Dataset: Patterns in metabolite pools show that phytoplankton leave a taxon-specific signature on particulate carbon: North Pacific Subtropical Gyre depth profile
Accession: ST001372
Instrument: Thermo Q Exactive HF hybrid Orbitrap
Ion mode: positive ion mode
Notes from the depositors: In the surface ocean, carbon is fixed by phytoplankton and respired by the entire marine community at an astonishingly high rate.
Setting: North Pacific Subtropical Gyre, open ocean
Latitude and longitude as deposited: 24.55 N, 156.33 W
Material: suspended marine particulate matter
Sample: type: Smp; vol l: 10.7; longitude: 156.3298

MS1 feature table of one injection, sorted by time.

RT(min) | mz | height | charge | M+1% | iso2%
5.26 | 129.055 | 1.8e5 | - | - | -
5.26 | 126.055 | 1.4e5 | - | - | -
5.26 | 130.087 | 1.4e5 | - | - | -
5.26 | 96.045 | 1.4e5 | - | - | -
5.26 | 109.029 | 1.2e5 | - | - | -
5.26 | 115.039 | 1.1e5 | - | - | -
5.26 | 168.066 | 9.7e4 | - | - | -
5.26 | 112.040 | 8.1e4 | - | - | -
5.26 | 276.984 | 7.4e4 | - | - | -
5.26 | 98.061 | 5.1e4 | - | - | -
5.26 | 112.076 | 5.0e4 | - | - | -
5.26 | 128.071 | 4.5e4 | - | - | -
5.26 | 141.055 | 4.3e4 | - | - | -
5.26 | 199.988 | 4.7e5 | - | - | -
5.28 | 435.212 | 4.3e4 | - | - | -
5.29 | 433.249 | 5.7e4 | - | - | -
5.30 | 111.044 | 2.0e5 | - | - | -
5.30 | 109.029 | 1.0e5 | - | - | -
5.30 | 115.039 | 9.4e4 | - | - | -
5.30 | 129.055 | 9.0e4 | - | - | -
5.32 | 150.085 | 8.0e4 | - | - | -
5.32 | 494.261 | 6.7e4 | 1 | 32 | -
5.32 | 431.192 | 4.4e4 | 1 | 22 | -
5.32 | 480.281 | 4.4e4 | 1 | 31 | -
5.34 | 149.060 | 1.3e5 | 1 | 10 | -
5.34 | 233.079 | 1.3e5 | 1 | 14 | -
5.37 | 379.251 | 4.3e4 | 2 | 44 | -
5.39 | 111.044 | 2.5e5 | - | - | -
5.39 | 109.029 | 1.1e5 | - | - | -
5.39 | 143.034 | 1.0e5 | - | - | -
5.39 | 115.039 | 8.4e4 | - | - | -
5.39 | 129.055 | 4.7e4 | - | - | -
5.40 | 151.092 | 1.6e5 | 1 | 8 | -
5.40 | 216.096 | 5.2e4 | - | - | -
5.40 | 139.112 | 4.5e4 | - | - | -
5.41 | 318.182 | 9.0e4 | 1 | 23 | -
5.42 | 374.192 | 8.5e4 | 3 | 61 | -
5.43 | 111.021 | 2.2e5 | - | - | -
5.45 | 146.060 | 9.5e4 | - | - | -
5.46 | 363.228 | 7.6e4 | 1 | 25 | -
5.48 | 151.035 | 3.3e5 | 1 | 4 | 12
5.48 | 111.044 | 9.4e4 | - | - | -
5.48 | 473.200 | 8.6e4 | 1 | 25 | -
5.48 | 468.245 | 6.8e4 | 1 | 26 | -
5.48 | 124.041 | 6.1e4 | - | - | -
5.48 | 358.270 | 5.7e4 | - | - | -
5.48 | 599.839 | 5.6e4 | 2 | 64 | -
5.48 | 143.034 | 4.9e4 | - | - | -
5.48 | 129.055 | 4.5e4 | - | - | -
5.50 | 136.022 | 7.9e4 | - | - | -
5.50 | 111.021 | 2.2e5 | - | - | -
5.51 | 406.244 | 4.3e4 | - | - | -
5.52 | 663.868 | 1.5e5 | 2 | 65 | -
5.53 | 552.303 | 8.1e4 | 1 | 27 | -
5.53 | 489.234 | 5.1e4 | 1 | 29 | -
5.53 | 111.021 | 2.1e5 | - | - | -
5.55 | 111.045 | 1.8e5 | - | - | -
5.55 | 109.029 | 1.2e5 | - | - | -
5.55 | 145.050 | 1.0e5 | - | - | -
5.55 | 115.039 | 9.1e4 | - | - | -
5.55 | 129.055 | 6.6e4 | - | - | -
5.56 | 346.721 | 5.5e4 | 2 | 51 | -
5.56 | 540.303 | 5.4e4 | 1 | 25 | -
5.57 | 499.256 | 4.3e4 | 1 | 36 | -
5.59 | 521.807 | 9.0e4 | 2 | 51 | -
5.59 | 339.158 | 5.6e4 | 1 | 38 | -
5.59 | 216.096 | 4.5e4 | - | - | -
5.60 | 296.142 | 8.0e4 | 1 | 19 | -
5.61 | 415.158 | 2.9e5 | 1 | 21 | -
5.61 | 410.203 | 2.6e5 | 1 | 16 | -
5.61 | 604.319 | 1.7e5 | 1 | 27 | -
5.61 | 393.176 | 7.1e4 | 1 | 19 | -
5.61 | 438.234 | 6.9e4 | 1 | 18 | -
5.61 | 587.292 | 5.8e4 | - | - | -
5.61 | 542.262 | 4.4e4 | - | - | -
5.61 | 358.271 | 4.3e4 | - | - | -
5.61 | 609.274 | 1.1e5 | 1 | 27 | -
5.61 | 656.350 | 9.7e4 | 2 | 75 | -
5.62 | 342.192 | 6.7e4 | 1 | 22 | -
5.62 | 364.226 | 4.5e4 | 3 | 59 | -
5.64 | 249.095 | 1.4e5 | - | - | -
5.64 | 243.088 | 2.0e5 | 1 | 13 | -
5.66 | 542.278 | 4.6e4 | 2 | 65 | -
5.66 | 111.021 | 2.4e5 | - | - | -
5.66 | 111.044 | 1.3e5 | - | - | -
5.66 | 216.094 | 4.6e4 | - | - | -
5.67 | 371.226 | 9.1e4 | 1 | 18 | -
5.69 | 528.246 | 4.9e4 | 1 | 23 | -
5.69 | 415.158 | 2.1e5 | 1 | 18 | -
5.69 | 410.203 | 1.7e5 | 1 | 20 | -
5.69 | 393.176 | 5.4e4 | - | - | -
5.70 | 438.234 | 5.5e4 | - | - | -
5.70 | 346.211 | 4.3e4 | - | - | -
5.71 | 141.047 | 5.6e5 | 1 | 15 | -
5.71 | 115.039 | 5.2e5 | - | - | -
5.71 | 129.055 | 5.2e5 | - | - | -
5.71 | 99.045 | 5.0e5 | - | - | -
5.71 | 145.050 | 4.7e5 | - | - | -
5.71 | 126.055 | 3.2e5 | - | - | -
5.71 | 168.066 | 2.7e5 | - | - | -
5.71 | 113.060 | 2.4e5 | - | - | -
5.71 | 123.056 | 2.4e5 | - | - | -
5.71 | 110.060 | 1.8e5 | - | - | -
5.71 | 96.045 | 1.5e5 | - | - | -
5.71 | 130.087 | 1.4e5 | - | - | -
5.71 | 141.055 | 1.3e5 | - | - | -
5.71 | 113.024 | 1.0e5 | - | - | -
5.71 | 102.055 | 9.2e4 | - | - | -
5.71 | 112.040 | 8.8e4 | - | - | -
5.71 | 98.061 | 8.2e4 | - | - | -
5.71 | 97.029 | 8.0e4 | - | - | -
5.71 | 186.076 | 7.8e4 | - | - | -
5.71 | 153.055 | 7.7e4 | - | - | -
5.71 | 154.086 | 6.7e4 | - | - | -
5.71 | 128.071 | 6.6e4 | - | - | -
5.71 | 114.055 | 6.2e4 | - | - | -
5.71 | 101.060 | 5.9e4 | - | - | -
5.71 | 112.076 | 5.7e4 | - | - | -
5.71 | 125.024 | 5.7e4 | - | - | -
5.71 | 125.060 | 5.7e4 | - | - | -
5.71 | 113.035 | 4.5e4 | - | - | -
5.71 | 143.070 | 4.5e4 | - | - | -
5.71 | 155.070 | 4.3e4 | - | - | -
5.71 | 138.055 | 4.3e4 | - | - | -
5.72 | 613.275 | 4.7e4 | 3 | 83 | -
5.73 | 352.197 | 1.2e5 | 1 | 15 | -
5.73 | 357.152 | 7.1e4 | 1 | 16 | -
5.76 | 332.705 | 1.2e5 | 2 | 32 | -
5.76 | 473.200 | 5.0e4 | 1 | 29 | -
5.76 | 468.245 | 4.4e4 | - | - | -
5.78 | 358.270 | 5.6e4 | 1 | 23 | -
5.79 | 111.021 | 2.3e5 | - | - | -
5.79 | 111.044 | 1.7e5 | - | - | -
5.79 | 487.220 | 4.9e4 | - | - | -
5.80 | 199.988 | 4.3e5 | 1 | 6 | -
5.81 | 479.179 | 1.2e5 | 1 | 28 | -
5.81 | 352.166 | 6.8e4 | - | - | -
5.81 | 189.055 | 5.4e4 | - | - | -
5.82 | 494.297 | 5.1e4 | 1 | 37 | -
5.83 | 703.840 | 6.2e4 | 2 | 71 | -
5.83 | 115.039 | 5.8e4 | - | - | -
5.83 | 129.055 | 4.9e4 | - | - | -
5.83 | 449.901 | 8.5e4 | 3 | 53 | -
5.86 | 111.021 | 2.3e5 | - | - | -
5.87 | 216.096 | 5.7e4 | - | - | -
5.87 | 444.260 | 4.9e4 | - | - | -
5.88 | 143.034 | 5.7e4 | - | - | -
5.89 | 111.021 | 2.3e5 | - | - | -
5.90 | 297.189 | 2.1e5 | 1 | 16 | -
5.90 | 522.292 | 5.0e4 | 1 | 29 | -
5.90 | 384.192 | 6.3e4 | 1 | 21 | -
5.91 | 156.991 | 1.1e5 | - | - | -
5.91 | 554.318 | 4.9e4 | 1 | 28 | -
5.93 | 442.260 | 3.9e5 | 1 | 28 | -
5.93 | 489.234 | 6.1e4 | - | - | -
5.93 | 422.210 | 4.3e4 | - | - | -
5.93 | 524.271 | 4.2e4 | 1 | 32 | -
5.94 | 209.081 | 1.7e5 | 1 | 12 | -
5.94 | 552.302 | 1.1e5 | 1 | 40 | -
5.94 | 232.097 | 7.7e4 | 1 | 17 | -
5.95 | 531.073 | 1.3e5 | 1 | 22 | -
5.95 | 529.227 | 5.1e4 | 1 | 29 | -
5.95 | 453.344 | 1.9e5 | 1 | 25 | -
5.95 | 533.070 | 1.8e5 | 1 | 18 | 48
5.95 | 475.326 | 7.1e4 | - | - | -
5.95 | 227.176 | 6.3e4 | 2 | 35 | -
5.96 | 350.197 | 4.9e4 | - | - | -
5.97 | 195.123 | 8.9e4 | - | - | -
5.97 | 514.287 | 3.8e5 | 1 | 23 | 4
5.97 | 497.260 | 1.3e5 | 1 | 25 | -
5.97 | 295.154 | 4.5e4 | - | - | -
5.98 | 519.242 | 2.1e5 | 1 | 24 | -
5.98 | 542.318 | 5.8e4 | 1 | 35 | -
6.02 | 199.988 | 3.9e5 | - | - | -
6.02 | 623.300 | 4.5e4 | 2 | 78 | -
6.03 | 352.166 | 5.8e4 | - | - | -
6.04 | 610.345 | 6.0e4 | 1 | 32 | -
6.05 | 111.021 | 2.2e5 | - | - | -
6.05 | 156.991 | 1.0e5 | - | - | -
6.06 | 195.123 | 7.6e4 | - | - | -
6.07 | 575.804 | 5.1e4 | 2 | 50 | -
6.07 | 199.988 | 4.0e5 | - | - | -
6.07 | 475.759 | 6.3e4 | 2 | 51 | -
6.07 | 582.812 | 4.5e4 | 2 | 69 | -
6.10 | 477.306 | 4.2e4 | 2 | 41 | -
6.12 | 111.021 | 2.3e5 | - | - | -
6.13 | 156.991 | 1.0e5 | - | - | -
6.13 | 607.297 | 4.3e4 | 1 | 32 | -
6.14 | 195.123 | 7.6e4 | - | - | -
6.14 | 397.189 | 5.5e4 | 1 | 18 | 36
6.16 | 670.366 | 9.2e4 | 1 | 28 | -
6.16 | 647.290 | 4.5e4 | - | - | -
6.19 | 111.021 | 2.4e5 | - | - | -
6.19 | 199.988 | 4.1e5 | - | - | -
6.20 | 251.164 | 9.4e4 | 1 | 15 | -
6.20 | 233.154 | 8.2e4 | 1 | 16 | -
6.21 | 111.021 | 2.5e5 | - | - | -
6.21 | 397.147 | 4.8e4 | - | - | -
6.21 | 156.991 | 1.1e5 | - | - | -
6.21 | 236.165 | 4.9e4 | - | - | -
6.23 | 508.276 | 8.2e4 | 1 | 25 | -
6.23 | 467.283 | 6.2e4 | 1 | 34 | -
6.24 | 200.147 | 6.0e5 | 1 | 10 | -
6.24 | 141.047 | 1.8e5 | - | - | -
6.24 | 127.050 | 1.2e5 | - | - | -
6.24 | 195.123 | 9.3e4 | - | - | -
6.24 | 218.157 | 7.6e4 | - | - | -
6.24 | 145.050 | 6.3e4 | - | - | -
6.24 | 111.044 | 6.1e4 | - | - | -
6.27 | 156.991 | 1.1e5 | - | - | -
6.28 | 153.062 | 5.6e4 | - | - | -
6.30 | 195.123 | 1.0e5 | - | - | -
6.30 | 361.197 | 4.3e4 | - | - | -
6.31 | 127.039 | 5.7e5 | - | - | -
6.31 | 199.988 | 4.3e5 | - | - | -
6.31 | 111.044 | 1.1e5 | - | - | -
6.31 | 143.034 | 4.8e4 | - | - | -
6.31 | 109.029 | 4.7e4 | - | - | -
6.32 | 111.021 | 2.4e5 | - | - | -
6.35 | 624.360 | 1.2e5 | - | - | -
6.35 | 198.149 | 7.4e4 | - | - | -
6.35 | 216.095 | 4.9e4 | - | - | -
6.36 | 296.141 | 8.9e4 | 1 | 15 | -
6.36 | 601.284 | 5.0e4 | 1 | 29 | -
6.36 | 561.292 | 4.9e4 | - | - | -
6.38 | 470.943 | 4.5e4 | - | - | -
6.38 | 111.021 | 2.4e5 | - | - | -
6.38 | 156.991 | 1.2e5 | - | - | -
6.38 | 195.123 | 7.3e4 | - | - | -
6.39 | 622.344 | 7.8e4 | 1 | 34 | -
6.39 | 559.276 | 5.6e4 | 1 | 31 | -
6.39 | 536.307 | 5.3e4 | 1 | 30 | -
6.41 | 141.047 | 1.4e5 | - | - | -
6.41 | 111.044 | 7.6e4 | - | - | -
6.41 | 145.050 | 5.2e4 | - | - | -
6.41 | 199.988 | 4.1e5 | - | - | -
6.41 | 156.991 | 1.1e5 | - | - | -
6.42 | 175.112 | 5.6e4 | - | - | -
6.42 | 193.123 | 5.1e4 | - | - | -
6.43 | 317.150 | 5.3e4 | - | - | -
6.44 | 195.123 | 1.1e5 | - | - | -
6.46 | 623.008 | 5.5e4 | 1 | 22 | 97
6.47 | 177.091 | 4.9e4 | - | - | -
6.48 | 156.991 | 1.1e5 | - | - | -
6.49 | 199.988 | 3.9e5 | - | - | -
6.51 | 800.428 | 4.9e4 | 1 | 35 | -
6.52 | 591.263 | 6.2e5 | 1 | 28 | 6
6.52 | 569.281 | 2.8e5 | 1 | 31 | 6
6.52 | 614.339 | 1.2e5 | 1 | 27 | -
6.53 | 99.045 | 4.9e5 | - | - | -
6.53 | 141.047 | 4.9e5 | - | - | -
6.53 | 129.055 | 4.2e5 | - | - | -
6.53 | 100.076 | 3.7e5 | - | - | -
6.53 | 115.039 | 3.5e5 | - | - | -
6.53 | 109.029 | 3.4e5 | - | - | -
6.53 | 113.060 | 3.1e5 | - | - | -
6.53 | 110.060 | 3.0e5 | - | - | -
6.53 | 126.055 | 2.7e5 | - | - | -
6.53 | 130.086 | 2.6e5 | - | - | -
6.53 | 96.045 | 2.2e5 | - | - | -
6.53 | 145.050 | 2.1e5 | - | - | -
6.53 | 123.056 | 1.9e5 | - | - | -
6.53 | 195.123 | 1.6e5 | 1 | 9 | -
6.53 | 113.024 | 1.5e5 | - | - | -
6.53 | 124.040 | 1.1e5 | - | - | -
6.53 | 98.061 | 1.0e5 | - | - | -
6.53 | 112.076 | 1.0e5 | - | - | -
6.53 | 102.055 | 9.8e4 | - | - | -
6.53 | 125.024 | 9.0e4 | - | - | -
6.53 | 128.071 | 8.9e4 | - | - | -
6.53 | 125.060 | 6.8e4 | - | - | -
6.53 | 101.060 | 6.5e4 | - | - | -
6.53 | 118.087 | 5.0e4 | - | - | -
6.53 | 104.071 | 4.7e4 | - | - | -
6.53 | 113.071 | 4.7e4 | - | - | -
6.53 | 132.102 | 4.6e4 | - | - | -
6.53 | 143.070 | 4.5e4 | - | - | -
6.53 | 155.070 | 4.5e4 | - | - | -
6.53 | 114.055 | 4.5e4 | - | - | -
6.53 | 144.066 | 4.4e4 | - | - | -
6.53 | 97.029 | 4.3e4 | - | - | -
6.54 | 156.991 | 1.1e5 | - | - | -
6.54 | 422.210 | 5.7e4 | 1 | 27 | 43
6.55 | 526.267 | 4.9e4 | 1 | 38 | -
6.56 | 477.086 | 7.2e4 | 1 | 21 | -
6.56 | 188.563 | 7.0e4 | - | - | -
6.57 | 111.021 | 2.5e5 | - | - | -
6.57 | 195.123 | 8.6e4 | - | - | -
6.58 | 199.988 | 3.9e5 | - | - | -
6.61 | 156.991 | 1.1e5 | - | - | -
6.61 | 111.044 | 6.8e4 | - | - | -
6.62 | 199.988 | 3.8e5 | - | - | -
6.62 | 195.123 | 7.5e4 | - | - | -
6.63 | 111.021 | 2.3e5 | - | - | -
6.64 | 315.196 | 4.3e4 | - | - | -
6.65 | 156.991 | 1.1e5 | - | - | -
6.65 | 343.212 | 6.6e4 | - | - | -
6.65 | 333.206 | 5.0e4 | - | - | -
6.66 | 561.253 | 6.1e4 | 1 | 24 | -
6.67 | 175.112 | 2.1e5 | 1 | 12 | -
6.67 | 556.297 | 9.5e4 | 1 | 26 | -
6.67 | 193.123 | 3.6e5 | 1 | 12 | -
6.67 | 280.158 | 1.2e5 | 1 | 14 | -
6.67 | 133.101 | 4.5e4 | - | - | -
6.68 | 111.044 | 2.4e5 | - | - | -
6.68 | 141.047 | 1.7e5 | - | - | -
6.68 | 110.060 | 1.3e5 | - | - | -
6.68 | 96.045 | 9.9e4 | - | - | -
6.68 | 143.034 | 9.1e4 | - | - | -
6.68 | 113.024 | 9.1e4 | - | - | -
6.68 | 130.086 | 8.3e4 | - | - | -
6.68 | 99.045 | 6.4e4 | - | - | -
6.68 | 126.055 | 6.1e4 | - | - | -
6.68 | 205.086 | 5.8e4 | - | - | -
6.68 | 125.024 | 4.9e4 | - | - | -
6.68 | 216.096 | 4.9e4 | - | - | -
6.68 | 183.989 | 4.3e4 | - | - | -
6.69 | 491.177 | 4.4e4 | - | - | -
6.70 | 111.021 | 2.7e5 | - | - | -
6.71 | 426.241 | 1.8e5 | 1 | 24 | 31
6.72 | 770.934 | 1.6e5 | 2 | 80 | -
6.72 | 288.217 | 5.6e4 | - | - | -
6.72 | 706.904 | 4.3e4 | 2 | 97 | -
6.72 | 199.988 | 4.1e5 | - | - | -
6.73 | 111.044 | 2.0e5 | - | - | -
6.73 | 145.050 | 1.4e5 | - | - | -
6.73 | 195.123 | 1.3e5 | - | - | -
6.73 | 115.039 | 1.2e5 | - | - | -
6.73 | 109.029 | 1.2e5 | - | - | -
6.73 | 129.055 | 1.1e5 | - | - | -
6.73 | 99.045 | 9.6e4 | - | - | -
6.73 | 143.034 | 9.4e4 | - | - | -
6.73 | 281.139 | 9.3e4 | 1 | 20 | -
6.73 | 113.024 | 9.0e4 | - | - | -
6.73 | 126.055 | 6.3e4 | - | - | -
6.73 | 754.423 | 5.9e4 | 1 | 40 | -
6.73 | 183.989 | 5.0e4 | - | - | -
6.76 | 127.039 | 3.7e5 | - | - | -
6.76 | 111.021 | 2.5e5 | - | - | -
6.79 | 127.039 | 4.8e5 | - | - | -
6.79 | 141.047 | 1.8e5 | - | - | -
6.79 | 110.060 | 7.1e4 | - | - | -
6.79 | 96.045 | 6.6e4 | - | - | -
6.80 | 442.338 | 6.3e4 | - | - | -
6.80 | 456.260 | 4.4e4 | - | - | -
6.81 | 666.371 | 4.2e4 | 1 | 30 | -
6.82 | 291.159 | 5.2e4 | - | - | -
6.82 | 94.546 | 5.8e4 | - | - | -
6.82 | 141.984 | 5.1e4 | - | - | -
6.83 | 111.044 | 2.8e5 | - | - | -
6.83 | 141.047 | 2.4e5 | - | - | -
6.83 | 109.029 | 1.8e5 | - | - | -
6.83 | 115.039 | 1.1e5 | - | - | -
6.83 | 145.050 | 9.6e4 | - | - | -
6.83 | 99.045 | 8.0e4 | - | - | -
6.83 | 126.055 | 6.5e4 | - | - | -
6.85 | 144.982 | 5.9e5 | - | - | -
6.85 | 112.018 | 5.8e5 | - | - | -
6.85 | 165.068 | 5.3e5 | - | - | -
6.85 | 180.073 | 5.2e5 | - | - | -
6.85 | 95.044 | 5.0e5 | - | - | -
6.85 | 141.051 | 4.9e5 | 1 | 8 | 11
6.85 | 131.534 | 4.2e5 | - | - | -
6.85 | 184.030 | 4.1e5 | - | - | -
6.85 | 158.986 | 4.0e5 | - | - | -
6.85 | 94.546 | 3.9e5 | - | - | -
6.85 | 141.984 | 3.9e5 | - | - | -
6.85 | 141.007 | 3.7e5 | - | - | -
6.85 | 128.951 | 2.5e5 | - | - | -
6.85 | 146.981 | 2.4e5 | - | - | -
6.85 | 192.062 | 2.3e5 | - | - | -
6.85 | 262.050 | 2.2e5 | - | - | -
6.85 | 217.105 | 2.1e5 | - | - | -
6.85 | 170.469 | 2.1e5 | - | - | -
6.85 | 303.884 | 1.9e5 | - | - | -
6.85 | 164.921 | 1.9e5 | - | - | -
6.85 | 181.015 | 1.7e5 | - | - | -
6.85 | 174.957 | 1.7e5 | - | - | -
6.85 | 215.983 | 1.7e5 | - | - | -
6.85 | 184.986 | 1.7e5 | - | - | -
6.85 | 137.988 | 1.6e5 | - | - | -
6.85 | 110.009 | 1.6e5 | - | - | -
6.85 | 118.087 | 1.4e5 | - | - | -
6.85 | 132.531 | 1.3e5 | - | - | -
6.85 | 275.889 | 1.2e5 | - | - | -
6.85 | 115.965 | 1.2e5 | - | - | -
6.85 | 111.522 | 1.2e5 | - | - | -
6.85 | 114.559 | 1.1e5 | - | - | -
6.85 | 112.967 | 8.9e4 | - | - | -
6.85 | 111.985 | 8.6e4 | - | - | -
6.85 | 113.017 | 6.7e4 | - | - | -
6.85 | 132.102 | 6.4e4 | - | - | -
6.85 | 186.981 | 6.3e4 | - | - | -
6.85 | 183.010 | 6.1e4 | - | - | -
6.85 | 180.574 | 5.6e4 | - | - | -
6.85 | 160.984 | 5.0e4 | - | - | -
6.85 | 99.513 | 5.0e4 | - | - | -
6.85 | 90.508 | 4.9e4 | - | - | -
6.85 | 126.103 | 4.9e4 | - | - | -
6.85 | 197.993 | 4.7e4 | - | - | -
